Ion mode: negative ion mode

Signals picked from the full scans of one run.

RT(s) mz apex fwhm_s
590 189.039 3.0e5 14
590 263.474 2.9e5 12
590 180.520 2.9e5 14
590 213.112 1.6e5 238
590 117.074 1.5e5 87
590 384.031 1.4e5 10
590 99.019 9.7e4 16
590 545.965 9.5e4 12
592 536.066 4.5e5 12
592 321.129 4.3e5 14
592 407.122 2.7e5 10
592 319.042 1.6e5 32
592 251.024 9.5e4 25
592 144.029 8.3e4 16
592 266.042 8.2e4 12
592 225.112 7.8e4 18
594 426.020 1.2e6 26
594 241.058 4.9e5 22
594 484.025 3.8e5 14
594 425.079 3.1e5 12
594 436.101 2.9e5 12
594 222.014 2.2e5 113
594 310.160 1.7e5 26
594 124.993 1.5e5 50
594 200.020 1.3e5 60
594 202.036 1.3e5 53
594 252.490 1.3e5 8
594 279.026 1.3e5 53
594 136.008 1.2e5 53
594 111.007 1.2e5 42
594 173.117 1.1e5 120
594 154.997 1.1e5 18
594 425.140 1.1e5 8
594 242.031 1.0e5 26
594 83.012 9.0e4 44
594 269.248 8.6e4 26
596 259.021 1.5e6 14
596 416.177 2.1e5 12
596 149.515 2.1e5 12
596 243.015 1.7e5 147
596 538.036 1.6e5 10
596 167.008 8.3e4 24
596 99.007 7.8e4 18
598 620.017 2.8e5 14
598 405.126 2.3e5 28
598 159.029 1.7e5 40
598 356.998 1.4e5 12
598 204.015 9.4e4 28
598 116.981 8.9e4 12
598 328.021 8.0e4 22
598 170.995 7.8e4 18
600 309.505 9.4e5 12
600 351.055 8.0e5 16
600 198.987 2.9e5 18
600 652.043 2.5e5 12
600 294.064 1.9e5 10
600 325.518 1.8e5 10
600 317.097 1.1e5 12
600 82.453 1.1e5 8
600 111.044 8.9e4 8
600 127.013 8.1e4 18
601 288.083 1.1e6 20
601 230.996 2.6e5 18
601 621.035 2.3e5 14
601 149.987 1.9e5 87
601 253.011 9.7e4 32
601 128.011 8.0e4 20
603 306.064 4.2e5 12
603 840.041 1.8e5 10
603 485.095 1.7e5 14
603 208.017 1.5e5 18
603 163.013 1.4e5 54
603 315.093 1.2e5 24
603 141.054 1.1e5 52
603 136.019 1.1e5 32
603 368.017 1.0e5 10
603 124.994 9.5e4 12
605 275.087 3.9e5 14
605 349.052 2.4e5 22
605 125.023 2.3e5 16
605 393.107 1.4e5 10
605 288.026 1.3e5 52
605 273.037 1.2e5 32
605 227.031 1.2e5 38
605 254.912 8.3e4 18
607 118.997 1.3e6 12
607 416.140 2.9e5 10
607 208.035 1.7e5 30
607 149.988 1.6e5 30
607 160.510 1.4e5 38
607 429.106 1.3e5 10
607 71.012 9.3e4 30
607 235.010 8.0e4 26
607 143.008 7.9e4 18
609 154.973 9.0e5 12
609 337.043 2.2e5 12
609 308.026 1.5e5 47
609 324.037 1.3e5 59
609 99.018 1.2e5 22
609 301.010 1.0e5 18
609 392.075 9.6e4 8
609 252.027 9.2e4 42
609 139.075 8.2e4 10
611 316.033 9.0e5 14
611 128.070 1.1e5 42
611 72.573 1.0e5 8
611 183.030 9.3e4 36
611 186.112 8.0e4 80
613 402.009 3.5e5 14
613 261.072 2.2e5 12
613 198.991 1.5e5 10
613 125.034 1.2e5 40
613 356.064 9.1e4 18
613 82.028 9.0e4 20
615 146.044 1.8e6 12
615 190.034 6.7e5 12
615 268.049 3.5e5 14
615 556.046 3.1e5 16
615 290.098 2.8e5 12
615 373.208 2.0e5 10
615 123.055 1.2e5 48
615 229.143 8.8e4 16
618 259.021 1.2e6 14
618 369.066 4.2e5 10
618 213.017 1.3e5 75
618 217.046 1.1e5 10
620 168.980 3.9e5 14
620 395.021 2.0e5 10
620 247.056 1.3e5 10
620 249.144 9.0e4 10
620 257.238 8.9e4 12
620 295.021 8.3e4 28
622 346.052 9.4e5 12
622 338.065 5.4e5 12
622 289.067 5.3e5 12
622 427.051 4.9e5 8
622 368.054 8.0e4 14
622 173.514 8.0e4 10
624 638.028 5.7e5 14
624 248.972 5.1e5 28
624 416.177 2.0e5 12
624 201.039 1.5e5 20
624 213.076 1.5e5 147
624 98.034 1.1e5 34
624 198.041 1.0e5 30
624 125.096 9.8e4 14
624 228.204 8.8e4 12
624 249.015 8.5e4 24
626 254.980 1.3e6 16
626 332.073 9.1e5 10
626 665.152 8.5e5 12
626 313.003 4.9e5 16
626 332.029 4.8e5 14
626 322.077 4.1e5 14
626 371.536 4.0e5 10
626 318.510 2.7e5 12
626 556.087 2.4e5 14
626 150.000 2.3e5 48
626 312.006 1.4e5 20
626 375.114 1.3e5 14
626 241.143 1.1e5 115
626 211.096 1.0e5 66
628 147.028 1.1e6 20
628 665.065 8.2e5 16
628 744.080 3.1e5 12
628 267.038 3.1e5 10
628 212.039 1.8e5 20
628 156.030 1.7e5 26
628 205.034 1.2e5 18
628 351.027 9.8e4 10
630 306.566 9.3e5 14
630 588.072 5.3e5 14
630 100.986 2.7e5 24
630 168.004 1.1e5 75
631 841.156 4.4e5 10
631 203.042 4.1e5 12
631 304.059 3.9e5 14
631 318.093 3.1e5 12
631 765.097 2.0e5 14
631 168.049 1.6e5 78
631 110.034 1.0e5 38
633 272.088 4.7e5 16
633 633.124 4.6e5 14
633 917.717 3.9e5 8
633 203.055 2.8e5 10
633 152.533 2.5e5 12
633 354.065 2.3e5 8
633 152.787 2.3e5 10
633 195.007 1.1e5 68
636 338.047 2.1e5 18
636 300.038 1.5e5 10
636 72.008 1.1e5 38
636 279.026 1.0e5 105
636 225.112 1.0e5 18
636 89.036 9.9e4 42
637 610.110 9.0e5 14
637 275.087 2.6e5 12
637 506.570 2.2e5 18
637 78.791 2.2e5 8
637 166.974 1.7e5 12
637 193.070 1.1e5 20
637 141.054 1.1e5 54
639 276.557 8.6e5 12
639 652.088 5.4e5 12
639 132.078 3.6e5 20
639 275.076 1.7e5 12
639 124.993 1.5e5 81
639 579.170 1.4e5 10
639 111.044 9.9e4 107
639 107.049 8.5e4 22
641 304.552 6.2e5 14
641 98.963 5.1e5 12
641 195.925 2.9e5 8
641 347.046 1.5e5 85
641 304.078 1.5e5 12
641 96.954 1.5e5 10
641 301.010 1.4e5 18
643 196.922 1.6e6 10
643 261.072 6.0e5 14
643 97.958 5.2e5 12
643 306.996 4.9e5 14
643 762.091 4.3e5 18
643 118.940 4.0e5 16
643 275.992 3.9e5 14
643 96.962 3.8e5 12
643 196.930 3.1e5 10
643 216.908 3.0e5 16
643 176.915 2.8e5 8
643 174.936 2.6e5 10
643 308.047 2.2e5 12
643 79.956 1.9e5 14
643 381.043 1.5e5 14
643 177.988 1.4e5 60
643 152.916 1.4e5 10
643 183.101 1.2e5 97
643 271.118 1.2e5 155
643 156.065 1.1e5 248
643 187.119 1.1e5 16
643 96.976 1.0e5 65
643 188.055 1.0e5 20
643 136.939 1.0e5 14
643 125.023 9.9e4 38
645 194.935 2.9e5 18
645 305.005 2.9e5 12
645 197.081 1.7e5 187
645 123.018 1.7e5 56
645 238.047 1.7e5 81
645 98.965 1.5e5 85
645 341.078 1.4e5 8
645 409.053 1.3e5 52
645 345.023 1.3e5 8
645 322.031 1.3e5 123
645 227.031 9.9e4 46
645 257.238 9.9e4 16
645 160.511 9.8e4 8
645 242.031 9.7e4 30
645 216.999 9.3e4 55
647 773.194 1.5e6 14
647 386.093 9.1e5 12
647 247.056 7.9e5 12
647 380.542 7.1e5 16
647 273.001 3.2e5 12
647 744.080 3.1e5 16
647 871.161 2.6e5 10
647 229.046 1.8e5 14
647 198.041 1.3e5 93
647 370.967 1.3e5 8
647 136.019 1.3e5 44
647 270.026 1.2e5 117
647 225.004 1.1e5 161
647 249.015 1.1e5 59
647 616.608 1.1e5 14
647 205.007 9.1e4 144
647 103.997 8.2e4 16
649 197.039 2.6e5 14
649 362.049 1.3e5 10
649 372.983 1.1e5 10
649 478.111 1.1e5 14
649 299.258 9.1e4 26
649 99.007 7.6e4 52
651 288.986 1.7e5 8
651 539.981 1.7e5 8
653 254.990 2.8e5 12
653 336.014 2.0e5 16
653 124.993 1.5e5 16
653 165.054 1.4e5 32
653 640.137 1.0e5 10
653 95.024 9.8e4 117
653 150.054 8.0e4 18
655 275.016 4.7e5 26
655 191.009 2.3e5 18
655 325.021 1.3e5 99
655 169.049 1.2e5 20
655 687.103 1.2e5 10
655 167.070 1.0e5 10
655 177.039 1.0e5 38
657 111.007 1.4e6 18
657 173.008 1.2e6 14
657 194.028 6.3e5 18
657 129.018 5.9e5 16
657 482.959 3.7e5 18
657 230.998 2.7e5 14
657 366.025 1.9e5 28
657 208.035 1.7e5 40
657 324.037 1.3e5 50
657 71.012 9.9e4 67
659 328.041 3.4e5 24
659 318.093 1.6e5 8
659 101.034 1.6e5 81
659 294.992 1.4e5 16
659 191.026 1.3e5 22
659 252.026 1.2e5 42
659 98.034 1.0e5 96
659 216.004 1.0e5 75
659 723.193 1.0e5 10
661 125.059 1.5e5 166
661 151.050 1.0e5 24
661 183.065 1.0e5 49
661 183.030 9.9e4 42
661 80.010 9.1e4 14
661 172.104 9.1e4 18
661 361.094 8.9e4 20
661 74.992 8.8e4 16
663 621.035 3.5e5 12
663 165.006 1.1e5 18
663 229.143 1.0e5 20
663 274.021 9.6e4 32
663 263.031 8.7e4 52
663 112.998 7.6e4 16
665 604.067 7.3e5 12
665 189.039 2.4e5 10
665 254.031 1.5e5 46
665 83.012 9.4e4 30
667 321.046 1.2e5 38
667 125.096 1.2e5 28
667 301.530 1.1e5 8
667 243.999 1.1e5 66
667 304.077 1.1e5 12
667 266.021 1.0e5 20
667 234.940 9.7e4 8
667 214.061 9.0e4 34
667 436.101 8.5e4 12
667 228.999 8.1e4 20
667 124.002 7.7e4 22
669 125.034 1.5e5 99
669 82.028 1.4e5 20
669 149.008 1.0e5 90
669 244.996 9.9e4 8
669 297.242 9.4e4 50
669 238.036 8.7e4 40
669 136.962 8.4e4 14
671 175.023 1.1e6 12
671 106.040 7.2e5 10
671 205.034 6.4e5 12
671 183.012 1.7e5 60
671 160.510 1.1e5 36
671 376.032 1.0e5 66
671 134.034 8.6e4 16
673 154.964 2.5e5 16
673 149.999 2.3e5 55
673 252.035 1.6e5 55
673 301.031 1.3e5 42
673 174.945 1.2e5 37
673 273.036 1.1e5 46
673 165.996 1.1e5 50
673 138.029 9.1e4 34
675 338.987 2.0e5 28
675 189.003 9.8e4 14
677 235.045 6.2e5 12
677 308.026 1.6e5 36
677 217.034 1.0e5 30
679 125.023 8.0e4 18
679 180.065 7.9e4 25
681 466.111 1.3e5 10
681 297.063 1.1e5 10
683 306.166 4.4e5 16
683 91.030 1.8e5 44
683 182.963 1.3e5 99
683 228.204 7.7e4 17
685 484.047 4.4e5 16
685 244.165 3.1e5 18
685 560.041 2.0e5 12
685 229.107 1.1e5 113
685 107.049 1.1e5 181
685 340.093 1.1e5 55
685 166.043 9.0e4 31
685 131.011 8.8e4 33
687 208.533 2.9e5 12
687 227.031 9.2e4 182
689 149.986 1.4e5 10
689 480.090 1.3e5 10
689 193.070 1.0e5 30
689 204.017 1.0e5 12
691 150.000 2.0e5 17
691 136.008 1.5e5 43
691 201.087 8.7e4 26
691 89.036 8.5e4 20
693 124.014 2.2e5 42
693 229.143 1.0e5 17
695 304.059 1.4e6 16
